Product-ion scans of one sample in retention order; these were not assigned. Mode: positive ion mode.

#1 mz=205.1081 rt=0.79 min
above 20% of base peak:
146.0593; 188.0707
below 20%:
101.9437; 105.0666; 115.0548; 117.0571; 118.0639; 120.0806; 130.0644; 132.0814; 132.1042; 138.0661; 142.0640; 143.0726; 144.0819; 147.0645; 147.9166; 159.0918; 163.0646; 163.9384; 166.0834; 170.0567; 172.1027; 175.0968; 176.9723; 181.9518; 186.9550; 189.0736

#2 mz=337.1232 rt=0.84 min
above 20% of base peak:
118.0662; 168.0270; 254.9866; 257.2488; 258.2447; 300.1111; 308.0432; 317.3064; 335.1215

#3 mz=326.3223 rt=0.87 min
above 20% of base peak:
285.2789; 303.2911
below 20%:
95.0850; 98.0215; 109.1019; 111.1166; 113.1286; 125.0928; 135.1244; 137.1307; 143.1034; 166.1689; 167.1776; 168.0568; 181.1597; 187.1735; 191.1630; 192.1814; 243.2314; 244.1326; 247.2396; 265.2467; 267.2677; 268.2730; 286.0281; 286.2827; 287.2887; 287.8972

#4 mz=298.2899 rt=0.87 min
above 20% of base peak:
239.2353; 257.2451; 258.2532; 275.2558
below 20%:
98.0668; 103.0745; 109.1015; 113.1308; 117.0916; 123.1178; 139.1029; 143.1058; 151.9405; 163.1458; 167.1416; 168.0089; 177.1415; 181.1583; 191.1737; 195.1723; 202.1977; 215.1954; 226.9627; 240.2426; 262.9012; 276.0264; 276.2608; 281.2667

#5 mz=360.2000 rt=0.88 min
above 20% of base peak:
105.0328; 163.0753
below 20%:
106.0323; 151.0937; 164.0811; 165.0814; 201.1276; 210.9439; 247.1270; 250.0862; 333.9442

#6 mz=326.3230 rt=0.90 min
above 20% of base peak:
267.2693; 285.2784; 303.2873
below 20%:
95.0834; 97.0672; 97.1005; 103.0740; 105.0726; 109.1020; 111.1134; 113.1307; 118.0726; 123.1164; 125.0985; 137.1324; 139.1451; 151.1490; 153.1240; 157.0831; 163.1432; 181.1998; 205.1969; 247.2415; 249.2603; 268.2731; 286.2822; 287.2823; 304.2908

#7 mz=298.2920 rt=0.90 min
above 20% of base peak:
257.2478; 258.2496; 275.2573
below 20%:
95.0834; 98.0944; 122.1075; 123.1165; 125.0936; 125.1292; 127.1499; 137.1309; 138.0544; 139.1099; 141.1598; 145.1202; 163.0746; 177.0939; 181.1543; 187.1649; 193.1555; 201.1879; 209.1028; 223.1390; 230.2241; 239.2369; 240.2403; 276.0231; 276.2611

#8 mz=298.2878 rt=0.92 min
above 20% of base peak:
257.2479; 258.2524; 275.2583
below 20%:
95.0828; 97.1044; 103.0738; 109.0998; 111.9644; 117.0904; 118.0964; 123.1113; 125.1314; 127.1477; 131.1012; 134.1117; 137.1316; 151.1490; 167.1441; 173.1527; 201.1846; 204.9407; 215.1997; 221.2252; 239.2369; 240.2397; 241.1503; 275.3101; 276.2643

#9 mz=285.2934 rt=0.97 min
above 20% of base peak:
95.0869; 96.0864; 97.0673; 97.1006; 101.0603; 103.0733; 107.0844; 109.0996; 111.1162; 115.0710; 117.0909; 123.1158; 143.1035; 145.1207; 149.1327; 153.1271; 157.0807; 159.1373; 167.1406; 173.1521; 177.1642; 191.1774; 201.1795; 205.2027; 215.1996; 229.2117; 247.2414; 265.2511

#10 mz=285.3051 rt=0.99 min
above 20% of base peak:
95.0835; 97.0997; 101.0583; 107.0835; 111.0784; 117.0930; 125.0959; 135.1153; 137.1340; 138.0358; 139.1104; 149.1305; 150.1399; 153.1273; 154.1369; 164.1504; 172.1366; 173.1528; 177.1635; 187.1725; 191.1778; 201.1859; 207.2126; 215.2017; 226.9628; 229.2106; 265.2522; 283.1538

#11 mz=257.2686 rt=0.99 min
above 20% of base peak:
93.0665; 97.0653; 97.0986; 99.0775; 101.0603; 103.0746; 107.0814; 115.0740; 117.0902; 121.1078; 125.1315; 129.0921; 131.1045; 135.1203; 136.1200; 143.1439; 145.1226; 163.1484; 168.9276; 173.1554; 177.1654; 191.1081; 191.1548; 204.9579; 213.9232; 219.2167; 238.2259; 255.2277

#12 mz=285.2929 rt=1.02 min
above 20% of base peak:
95.0865; 101.0599; 111.0837; 117.0929; 121.1035; 135.1222; 143.1045; 149.1257; 153.1255; 159.1373; 167.1443; 167.1726; 177.1621; 187.1673; 191.1615; 224.2127; 243.2321; 248.2506
below 20%:
97.0967; 115.1146; 125.0915; 126.1343; 171.1417; 181.1947; 184.1046; 202.1894; 224.1264; 263.8953

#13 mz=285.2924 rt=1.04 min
above 20% of base peak:
96.0884; 97.1015; 103.0756; 109.0996; 111.0798; 111.1183; 116.0679; 117.0921; 125.0982; 126.0986; 129.1283; 131.1053; 135.1158; 149.1347; 154.1715; 159.1382; 167.1443; 173.1555; 181.1592; 183.1086; 187.1721; 192.1815; 201.1808; 215.2054; 232.9047; 247.2443; 257.2425; 265.2444

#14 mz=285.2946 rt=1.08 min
above 20% of base peak:
95.0857; 97.0967; 101.0603; 103.0769; 111.0808; 111.1173; 117.0920; 125.0932; 129.0899; 131.1089; 135.1161; 139.1102; 145.1228; 153.1260; 159.1314; 163.1461; 173.1528; 181.1598; 187.1703; 191.1792; 201.1865; 215.1993; 229.2140; 237.2209; 243.2348; 247.2400; 265.2549; 283.2643

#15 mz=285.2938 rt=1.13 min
above 20% of base peak:
95.0854; 97.0986; 107.0814; 109.1071; 111.0801; 117.0894; 121.1009; 125.0963; 130.0947; 135.1157; 139.1179; 139.1522; 152.0851; 153.1237; 157.1230; 163.1483; 167.1448; 171.1326; 173.1517; 187.1715; 195.1724; 201.1859; 203.8947; 215.1983; 243.2277; 247.2377; 248.2454; 261.2469

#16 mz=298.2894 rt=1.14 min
above 20% of base peak:
257.2465; 258.2507
below 20%:
89.0597; 95.0854; 103.0756; 108.0898; 108.9618; 109.1050; 129.0943; 137.1356; 139.1146; 141.1660; 155.1877; 171.1000; 173.1529; 203.1402; 215.2002; 221.2216; 227.9582; 239.2352; 240.2397; 247.2583; 263.2334; 265.1853; 275.2586; 276.2617; 280.1342; 281.2467

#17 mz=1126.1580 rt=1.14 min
above 20% of base peak:
188.0701; 205.0971; 922.0038
below 20%:
118.0627; 132.0065; 132.0750; 144.0790; 146.0596; 160.0895; 189.0796; 206.1016; 207.1010; 228.0813; 565.9664; 611.6635; 677.9854; 769.3691; 790.0156; 791.0115; 807.1052; 923.0075; 924.0192; 944.0027; 965.0008; 996.7181

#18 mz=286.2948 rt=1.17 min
above 20% of base peak:
95.0864; 97.0696; 97.0958; 103.0764; 117.0925; 123.1158; 131.1069; 135.1152; 137.1338; 139.1428; 149.1303; 163.1490; 169.9369; 187.1688; 188.1676; 191.1646; 201.1829; 202.1864; 209.1862; 233.2172; 237.8520; 239.1446; 242.2012; 243.2312; 246.0375; 248.7486; 258.1487; 284.3010

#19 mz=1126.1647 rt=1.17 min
above 20% of base peak:
188.0702; 205.0970; 922.0114
below 20%:
132.0819; 144.0813; 145.0843; 146.0579; 147.0618; 189.0720; 190.0733; 204.1389; 206.0947; 539.1844; 559.9095; 677.9860; 678.9766; 750.2870; 801.7538; 851.5246; 923.0085; 924.0079; 929.6090; 943.9911; 1047.1010

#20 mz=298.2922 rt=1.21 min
above 20% of base peak:
257.2468; 275.2586
below 20%:
89.0617; 95.0835; 97.0986; 103.0769; 107.0866; 109.1007; 111.0805; 111.1174; 117.0875; 129.0966; 131.1066; 149.1257; 151.1452; 154.0629; 175.1100; 187.1682; 225.1215; 239.2363; 239.9756; 240.2429; 258.2519; 258.2862; 259.2564; 276.2625; 278.2674; 279.1303

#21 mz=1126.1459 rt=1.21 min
above 20% of base peak:
146.0594; 188.0708; 205.0968; 922.0051
below 20%:
118.0643; 132.0829; 144.0827; 147.0643; 159.0886; 189.0709; 206.0985; 209.0819; 562.0336; 677.9676; 789.9933; 818.5439; 849.5248; 861.9066; 889.4573; 923.0137; 923.0299; 943.9875; 997.5662

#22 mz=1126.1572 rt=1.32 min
above 20% of base peak:
188.0708; 205.0981; 922.0085
below 20%:
118.0670; 143.0669; 144.0790; 146.0586; 147.0607; 189.0722; 190.0783; 206.1003; 614.6173; 789.9630; 790.0065; 806.8455; 825.9664; 877.2549; 922.1863; 923.0347; 924.0192; 943.9910

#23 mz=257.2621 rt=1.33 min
above 20% of base peak:
95.0841; 97.1017; 103.0752; 111.0775; 117.0897; 121.0999; 125.0954; 131.1060; 135.1142; 139.1063; 145.1232; 145.9333; 153.1249; 159.1361; 163.0798; 163.1480; 168.1482; 173.1533; 181.1688; 182.1692; 187.1690; 188.1752; 201.1846; 212.1383; 213.9156; 220.2117; 233.2082; 252.9651

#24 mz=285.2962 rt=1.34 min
above 20% of base peak:
95.0827; 96.0962; 101.0603; 103.0757; 107.0841; 109.1030; 111.1192; 125.0937; 125.1270; 129.0935; 129.1282; 131.1044; 137.1310; 139.1104; 145.1237; 149.1295; 153.1266; 154.1369; 163.1445; 182.1995; 187.1709; 195.1736; 201.1850; 207.1411; 229.0643; 243.2342; 245.2305; 283.1549

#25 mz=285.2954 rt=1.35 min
above 20% of base peak:
101.0567; 103.0746; 109.1000; 111.0847; 111.1225; 112.0844; 123.1148; 125.0939; 125.1115; 131.1028; 135.1199; 139.1109; 139.1429; 149.1320; 153.1271; 174.1563; 177.1549; 181.1608; 185.0959; 187.1693; 201.1862; 201.9237; 213.9113; 215.2034; 219.1982; 247.2282; 248.2411; 283.1439

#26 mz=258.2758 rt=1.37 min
above 20% of base peak:
89.0635; 92.0584; 95.0851; 103.0751; 111.0805; 111.1150; 117.0914; 121.0996; 125.0945; 127.1478; 131.1041; 132.1002; 139.1138; 149.1337; 159.1369; 163.0733; 163.1519; 165.1607; 171.1336; 173.1530; 181.1588; 188.0722; 201.1847; 205.1344; 215.2032; 220.2109; 237.2198; 244.1203

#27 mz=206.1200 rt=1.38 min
above 20% of base peak:
146.0592; 188.0701
below 20%:
89.0372; 91.0528; 115.0530; 116.0498; 117.0571; 118.0640; 119.0490; 119.0656; 126.0472; 128.0483; 130.0641; 131.0716; 132.0795; 142.0673; 143.0741; 144.0803; 145.0912; 147.0612; 155.0589; 158.1240; 159.0908; 170.0602; 181.9527; 189.0724; 190.0773; 203.9316

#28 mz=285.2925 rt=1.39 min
above 20% of base peak:
95.0844; 103.0759; 107.0849; 109.1023; 111.0781; 111.1148; 117.0904; 121.1001; 125.0983; 131.1050; 135.1159; 139.0771; 145.1235; 153.1253; 157.1230; 159.1382; 163.1473; 167.1428; 171.1430; 173.1557; 187.1678; 201.1876; 205.1760; 215.1961; 243.2335; 247.2394; 265.2576; 283.1471

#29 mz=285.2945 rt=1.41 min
above 20% of base peak:
89.0579; 97.0941; 103.0741; 109.1019; 111.1167; 117.0914; 121.0968; 125.0958; 125.1292; 131.1084; 135.1164; 145.1202; 149.1300; 153.1307; 157.1031; 163.1469; 165.1632; 201.1850; 210.1939; 215.1996; 229.2177; 233.2115; 243.2349; 244.1730; 247.2365; 265.2520; 267.1574; 283.1548

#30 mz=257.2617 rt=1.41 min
above 20% of base peak:
103.0736; 111.1196; 117.0912; 121.1004; 125.1292; 131.1020; 138.0871; 139.1053; 142.0471; 145.1234; 149.1308; 156.9910; 157.1604; 159.1342; 160.1429; 163.0767; 163.1483; 167.1427; 174.1529; 181.1589; 185.1484; 187.1714; 196.1903; 201.1839; 202.1836; 213.9257; 216.1970; 222.0150

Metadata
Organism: Homo sapiens
MS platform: maXis
Study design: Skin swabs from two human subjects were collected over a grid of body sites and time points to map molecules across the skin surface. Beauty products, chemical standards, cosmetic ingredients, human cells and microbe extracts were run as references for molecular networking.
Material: skin swab
Data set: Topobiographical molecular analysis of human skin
